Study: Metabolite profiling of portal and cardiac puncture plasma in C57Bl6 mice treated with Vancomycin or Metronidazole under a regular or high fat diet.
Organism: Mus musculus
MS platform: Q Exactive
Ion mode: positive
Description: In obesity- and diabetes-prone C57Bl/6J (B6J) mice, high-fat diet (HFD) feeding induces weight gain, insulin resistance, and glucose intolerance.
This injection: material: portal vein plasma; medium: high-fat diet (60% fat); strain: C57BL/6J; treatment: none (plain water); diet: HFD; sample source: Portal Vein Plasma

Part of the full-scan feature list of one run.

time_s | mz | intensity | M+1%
314 | 240.179 | 3.9e5 | -
314 | 686.275 | 1.7e5 | 39
314 | 158.026 | 1.2e6 | -
314 | 653.960 | 3.8e5 | -
314 | 505.386 | 2.2e5 | 52
315 | 273.046 | 7.1e5 | 11
315 | 515.363 | 3.0e5 | 51
315 | 235.091 | 2.2e5 | -
315 | 217.103 | 1.7e5 | -
315 | 79.028 | 1.4e5 | -
315 | 624.437 | 5.2e5 | 71
315 | 495.020 | 1.6e5 | -
316 | 260.073 | 6.5e5 | 12
316 | 140.999 | 4.2e5 | -
316 | 238.092 | 2.5e5 | -
316 | 733.511 | 1.8e5 | 81
316 | 135.101 | 2.3e5 | -
317 | 79.019 | 9.8e5 | -
317 | 595.417 | 4.8e5 | -
318 | 74.096 | 2.2e6 | -
318 | 257.111 | 2.8e5 | -
318 | 180.086 | 2.6e5 | -
318 | 364.118 | 2.5e5 | -
318 | 366.099 | 2.3e5 | -
318 | 132.076 | 2.0e5 | -
318 | 114.066 | 2.0e5 | -
318 | 342.137 | 1.9e5 | -
318 | 208.117 | 1.7e5 | -
319 | 595.919 | 3.2e5 | 40
319 | 240.158 | 1.5e5 | -
319 | 704.490 | 3.0e5 | 73
319 | 80.020 | 8.8e5 | -
319 | 83.060 | 8.2e5 | -
319 | 277.087 | 2.9e5 | -
320 | 233.062 | 6.2e5 | -
320 | 214.084 | 2.1e5 | -
320 | 550.625 | 8.9e5 | 44
320 | 486.342 | 1.6e5 | 63
320 | 522.594 | 2.0e5 | 40
320 | 529.377 | 1.5e5 | -
321 | 215.092 | 1.8e6 | -
321 | 566.396 | 3.7e5 | 55
322 | 342.137 | 2.7e5 | -
322 | 675.470 | 3.9e5 | 69
322 | 646.450 | 3.9e5 | -
322 | 223.987 | 2.5e5 | -
322 | 222.078 | 1.8e5 | -
322 | 755.524 | 1.5e5 | 76
322 | 122.096 | 3.7e5 | -
322 | 211.043 | 2.9e5 | -
322 | 509.696 | 1.8e5 | -
323 | 267.135 | 1.9e5 | -
323 | 190.049 | 3.5e5 | 15
323 | 527.400 | 3.0e5 | 47
323 | 196.153 | 3.1e5 | -
323 | 510.030 | 1.7e5 | -
324 | 646.952 | 2.9e5 | -
324 | 130.049 | 2.3e5 | -
324 | 173.077 | 2.3e5 | -
324 | 220.062 | 4.9e5 | -
324 | 244.060 | 3.3e5 | 13
324 | 83.060 | 8.0e5 | -
324 | 144.981 | 7.7e5 | 6
324 | 727.005 | 1.8e5 | -
325 | 537.376 | 2.0e5 | 67
325 | 120.011 | 2.1e5 | -
325 | 460.309 | 1.8e5 | -
325 | 144.008 | 1.8e5 | -
326 | 203.034 | 3.6e5 | 9
326 | 81.025 | 1.7e5 | -
326 | 223.964 | 1.7e5 | -
326 | 219.009 | 2.6e5 | -
326 | 245.081 | 2.4e5 | 15
327 | 183.112 | 5.7e5 | 10
327 | 726.504 | 2.0e5 | 38
327 | 543.718 | 1.8e5 | 79
327 | 74.096 | 2.3e6 | -
327 | 80.024 | 1.5e6 | -
327 | 155.053 | 1.2e6 | 4
327 | 617.429 | 3.3e5 | 37
327 | 141.003 | 2.7e5 | -
327 | 708.141 | 1.2e6 | 41
327 | 248.062 | 4.0e5 | 12
327 | 465.166 | 2.2e5 | 27
327 | 260.051 | 1.6e5 | -
328 | 181.052 | 7.1e5 | 7
328 | 226.109 | 2.4e5 | 18
328 | 617.931 | 2.3e5 | -
328 | 81.025 | 1.5e5 | -
328 | 312.128 | 3.1e5 | -
329 | 226.081 | 1.0e6 | 11
329 | 204.085 | 1.1e6 | 10
329 | 222.096 | 8.6e5 | -
329 | 342.137 | 4.7e5 | -
329 | 162.075 | 4.4e5 | -
329 | 208.117 | 3.1e5 | -
329 | 366.099 | 3.0e5 | -
329 | 697.483 | 2.9e5 | -
329 | 588.409 | 2.4e5 | -
329 | 133.071 | 2.1e5 | -
